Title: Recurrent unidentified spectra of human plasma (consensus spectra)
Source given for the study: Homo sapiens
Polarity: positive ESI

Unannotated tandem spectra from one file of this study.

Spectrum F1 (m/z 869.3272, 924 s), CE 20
strong (> 50 %):
373.1355 382.1722 497.1992
medium (10–50 %):
72.0811 214.1189 230.0773 240.1345 241.0821 244.0930 259.0926 268.1294 327.0937 337.1507 344.1202 354.1773 355.1250 356.1085 359.1198 471.1355 480.1721 488.1625 585.1792 594.2151 611.2418 740.2847
weak (≤ 10 %):
87.0556 326.1096 374.1403 453.1252 456.1356 473.1626 479.1885 566.2211 576.2051 602.2054 723.2594

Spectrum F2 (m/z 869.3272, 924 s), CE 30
strong (> 50 %):
72.0811 240.1345
medium (10–50 %):
70.0291 87.0556 88.0397 212.0669 213.0509 214.1189 226.0825 230.0774 241.0821 244.0930 259.0927 268.1294 327.0937 337.1508 344.1203 354.1774 355.1250 373.1355 382.1721 497.1992
weak (≤ 10 %):
84.0447 102.0553 185.0560 202.0825 296.0879 309.0832 312.1192 314.0985 326.1097 342.0932 356.1083 359.1199 408.1515 479.1886

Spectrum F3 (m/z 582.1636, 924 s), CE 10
strong (> 50 %):
579.7337 579.8770 580.0200
medium (10–50 %):
579.5908 580.1630 580.3062 580.4492 582.1633

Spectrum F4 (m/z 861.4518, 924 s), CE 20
strong (> 50 %):
861.4511
medium (10–50 %):
316.1488
weak (≤ 10 %):
110.0692 186.1219 214.1166 226.1534 227.1008 317.1521 333.1653 351.1759 352.1780 438.2082 541.2971 542.2998 654.3811 790.4133 790.7478 791.0823 791.4169 837.4109 855.4476 855.7801 856.1120 856.4438

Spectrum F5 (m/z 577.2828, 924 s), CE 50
strong (> 50 %):
70.0637
medium (10–50 %):
110.0699 127.0852
weak (≤ 10 %):
86.0950 155.0803 213.0858 263.1380

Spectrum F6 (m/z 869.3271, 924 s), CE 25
strong (> 50 %):
72.0811 230.0773 240.1344 244.0929 268.1293 337.1506 355.1249 373.1354 382.1721 497.1990
medium (10–50 %):
70.0290 87.0555 88.0396 212.0668 213.0508 214.1188 226.0824 241.0821 259.0926 312.1191 326.1096 327.0936 337.1157 342.0932 344.1201 354.1772 356.1082 359.1199 408.1515 453.1253 456.1357 471.1357 473.1627 479.1883 480.1715 740.2846

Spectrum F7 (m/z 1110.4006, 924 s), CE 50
strong (> 50 %):
72.0812
medium (10–50 %):
70.0292 70.0655 84.0448 87.0557 88.0397 110.0716 120.0812 230.0775 237.0186 240.1346 255.0292 268.0244 269.0925 283.0242 286.0350 321.0511 323.1027 328.0973 341.1131
weak (≤ 10 %):
102.0553 129.1026 166.0867 169.0612 171.0080 185.0560 195.0404 212.0670 213.0509 264.0619 287.1029 337.1508 365.0404 366.0618 390.0976 437.1465

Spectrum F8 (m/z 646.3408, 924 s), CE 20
strong (> 50 %):
646.3403
medium (10–50 %):
186.1224
weak (≤ 10 %):
86.0949 110.0701 120.0791 129.1008 214.1174 226.1541 316.1489 333.1656 351.1766 541.2971 593.0629 593.3129 593.5638 593.8131 620.3271 620.5756 620.8274 624.0776 624.3299 642.0868 642.3356 642.5858 642.8352

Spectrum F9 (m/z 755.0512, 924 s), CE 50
strong (> 50 %):
70.0655 84.0811 86.0968 110.0716 129.1025
medium (10–50 %):
84.0447 101.0712 102.0553 183.1495 187.0717 240.1345 267.1090 273.1197 462.2823
weak (≤ 10 %):
56.0499 104.0530 112.0872 115.0869 130.1058 157.0973 159.0767 167.0818 171.1130 176.1185 185.0924 211.1442 222.1239 239.1141 249.0985 251.1505 271.1224 316.1140 335.2079 362.1821 380.1926 421.1867

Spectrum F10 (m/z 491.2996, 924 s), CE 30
strong (> 50 %):
491.2959
weak (≤ 10 %):
407.2321 425.2427

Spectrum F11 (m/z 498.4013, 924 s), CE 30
strong (> 50 %):
453.3432
medium (10–50 %):
435.3326 454.3466
weak (≤ 10 %):
209.1640 210.1482 336.2275 436.3359

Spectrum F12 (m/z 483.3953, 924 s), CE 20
strong (> 50 %):
70.0653 86.0966
medium (10–50 %):
102.0550 155.0815 173.0921 201.0871 458.2174 458.7188
weak (≤ 10 %):
71.0686 84.0445 242.1500 246.1561 332.6632 397.1860 461.7052

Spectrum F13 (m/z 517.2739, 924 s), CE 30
strong (> 50 %):
120.0806 129.1021 316.1502
medium (10–50 %):
70.0650 74.0600 84.0443 84.0807 86.0963 87.0552 88.0392 101.0708 110.0711 136.0755 226.1549 227.1027
weak (≤ 10 %):
60.0441 72.0805 121.0837 130.1053 186.1235 199.1072 201.0868 221.1283 247.1440 262.2527 267.1487 271.1528 276.1706 280.2631 299.1392 317.1244 317.1533 327.1336 370.2443

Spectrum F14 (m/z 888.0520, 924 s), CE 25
strong (> 50 %):
655.3249 655.8262 888.0525
medium (10–50 %):
70.0635 72.0792 110.0698 175.1174 419.2399 499.7509 500.2520 605.7904 606.2921 606.7938 656.3281 884.6500 884.8514 885.0509 885.2516
weak (≤ 10 %):
186.1221 351.1769 500.7543 556.2990 656.8292 782.9058 790.3995 885.4546

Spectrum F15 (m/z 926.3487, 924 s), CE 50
strong (> 50 %):
72.0813
medium (10–50 %):
70.0292 84.0448 87.0558 88.0398 187.0718
weak (≤ 10 %):
55.0547 98.0242 102.0554 129.1027 136.0397 141.0663 150.0190 167.0455 169.0612 185.0561 195.0405 212.0670 240.1347

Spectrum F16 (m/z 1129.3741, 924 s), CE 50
strong (> 50 %):
171.0077 237.0183 255.0288 268.0241 269.0921 283.0238 323.1026 328.0970 341.1131
medium (10–50 %):
56.9648 146.0123 152.9972 158.0125 185.0234 189.0182 197.0234 199.0389 224.0343 225.0183 235.0754 242.0448 243.0289 254.0448 265.0132 272.0556 282.0398 286.0345 287.1027 295.1078 321.0505 322.0348 326.0827 347.0299 348.0503 365.0404 366.0608

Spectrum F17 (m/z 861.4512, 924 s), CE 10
strong (> 50 %):
861.4510 861.7849

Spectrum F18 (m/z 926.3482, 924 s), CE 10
strong (> 50 %):
316.1137 430.1565
medium (10–50 %):
382.1718 412.1455 413.1292 497.1994 545.1835 611.2418 740.2844 909.3230 926.3492
weak (≤ 10 %):
244.0923 344.1195 431.1596 528.1573 659.2255 910.3247

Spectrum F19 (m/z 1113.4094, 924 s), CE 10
strong (> 50 %):
1113.4080
weak (≤ 10 %):
617.2165

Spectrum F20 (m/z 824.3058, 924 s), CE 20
strong (> 50 %):
230.0773 244.0930 373.1353 473.1627
medium (10–50 %):
72.0811 87.0556 166.0865 223.1078 226.0823 240.1343 259.0922 326.1097 327.0936 344.1201 352.1502 355.1247 359.1196 382.1722 443.1406 445.1681 456.1355 557.1832 585.1786 602.2060
weak (≤ 10 %):
268.1292 334.1400 337.1504 354.1771 369.1038 428.1410 430.1564 438.1251 455.1525 474.1676 481.1935 497.1988

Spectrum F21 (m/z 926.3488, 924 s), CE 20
strong (> 50 %):
316.1138 382.1722 430.1570 497.1993
medium (10–50 %):
72.0812 87.0557 214.1188 226.0824 230.0774 240.1346 244.0931 268.1294 298.1035 326.1107 327.0937 337.1509 344.1205 354.1774 355.1252 359.1199 373.1357 394.1360 412.1466 413.1299 479.1884 480.1716 528.1573 611.2420 740.2849
weak (≤ 10 %):
187.0716 345.1041 383.1547 408.1519 409.1352 566.2212 594.2154

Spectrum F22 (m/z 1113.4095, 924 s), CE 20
strong (> 50 %):
617.2173 1113.4082
medium (10–50 %):
891.3083
weak (≤ 10 %):
519.1806 618.2204 633.2234 762.2658

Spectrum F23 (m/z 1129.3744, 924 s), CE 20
strong (> 50 %):
1129.3735
medium (10–50 %):
616.1558 633.1826 649.1884 731.1824 778.2316 845.2272
weak (≤ 10 %):
437.1446 552.1719 617.1579 634.1850 713.1705 732.1858 748.2100 846.2291 862.2526 907.2739 964.2947 982.3085 1111.3643 1112.3580

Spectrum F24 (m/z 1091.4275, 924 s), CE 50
strong (> 50 %):
72.0807
medium (10–50 %):
70.0287 84.0443 87.0552 88.0392 120.0807
weak (≤ 10 %):
55.0541 98.0235 102.0549 129.1021 136.0392 141.0657 143.0450 150.0184 166.0861 167.0450 169.0606 185.0556 195.0400 212.0665 213.0506 230.0770 240.1342 264.0615

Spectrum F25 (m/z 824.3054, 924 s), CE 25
strong (> 50 %):
230.0773
medium (10–50 %):
72.0810 87.0556 120.0810 166.0864 213.0508 223.1079 226.0823 240.1344 244.0929 259.0925 310.0671 326.1100 327.0935 344.1201 355.1246 359.1197 373.1354 456.1354 473.1625
weak (≤ 10 %):
70.0290 88.0396 102.0552 202.0825 212.0668 216.0979 241.0819 309.0831 334.1400 337.1510 341.1091 342.0929 352.1500 369.1038 438.1256 445.1687

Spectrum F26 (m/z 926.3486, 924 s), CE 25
strong (> 50 %):
72.0810 230.0772 240.1344 298.1033 382.1719
medium (10–50 %):
70.0290 87.0555 88.0395 102.0552 187.0715 212.0668 214.1188 226.0823 241.0822 244.0929 268.1292 312.1190 316.1135 326.1107 327.0935 337.1506 344.1204 353.1091 354.1771 355.1249 359.1194 381.1879 394.1357 396.1035 408.1516 412.1462 413.1294 430.1567 479.1885 480.1705 497.1990

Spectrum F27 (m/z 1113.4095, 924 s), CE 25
strong (> 50 %):
617.2173
medium (10–50 %):
519.1807 618.2205 762.2655 1113.4086
weak (≤ 10 %):
470.1493 536.2070 600.1890 633.2232 732.2443 734.2712 891.3081 966.3406

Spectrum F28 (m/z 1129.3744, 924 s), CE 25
strong (> 50 %):
616.1558
medium (10–50 %):
437.1452 552.1724 598.1455 617.1589 633.1827 649.1886 713.1722 731.1826 778.2309 845.2250 1129.3746
weak (≤ 10 %):
634.1854 650.1904 667.1998 732.1812 748.2091 827.2153 982.3052

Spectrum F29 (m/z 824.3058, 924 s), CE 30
strong (> 50 %):
230.0776
medium (10–50 %):
70.0293 72.0813 84.0450 87.0559 88.0399 102.0555 120.0813 166.0867 185.0561 202.0828 212.0670 213.0511 216.0983 223.1082 226.0827 240.1347 241.0822 244.0932 309.0835 310.0674 324.0828 326.1105 327.0938 342.0935 344.1205 369.1045 373.1358 473.1634
weak (≤ 10 %):
184.0722 240.0620 259.0929 337.1508 341.1090 355.1252 359.1199

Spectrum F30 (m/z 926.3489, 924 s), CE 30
strong (> 50 %):
72.0814 240.1348
medium (10–50 %):
70.0294 84.0450 87.0559 88.0399 187.0719 212.0672 214.1192 230.0776 244.0933 268.1296 298.1038 316.1138 327.0938 337.1511 382.1722 497.1997
weak (≤ 10 %):
102.0556 169.0613 185.0562 202.0828 213.0511 226.0829 241.0824 309.0835 310.0676 312.1191 326.1107 344.1207 353.1095 354.1779 381.1886 394.1362 408.1517 479.1887
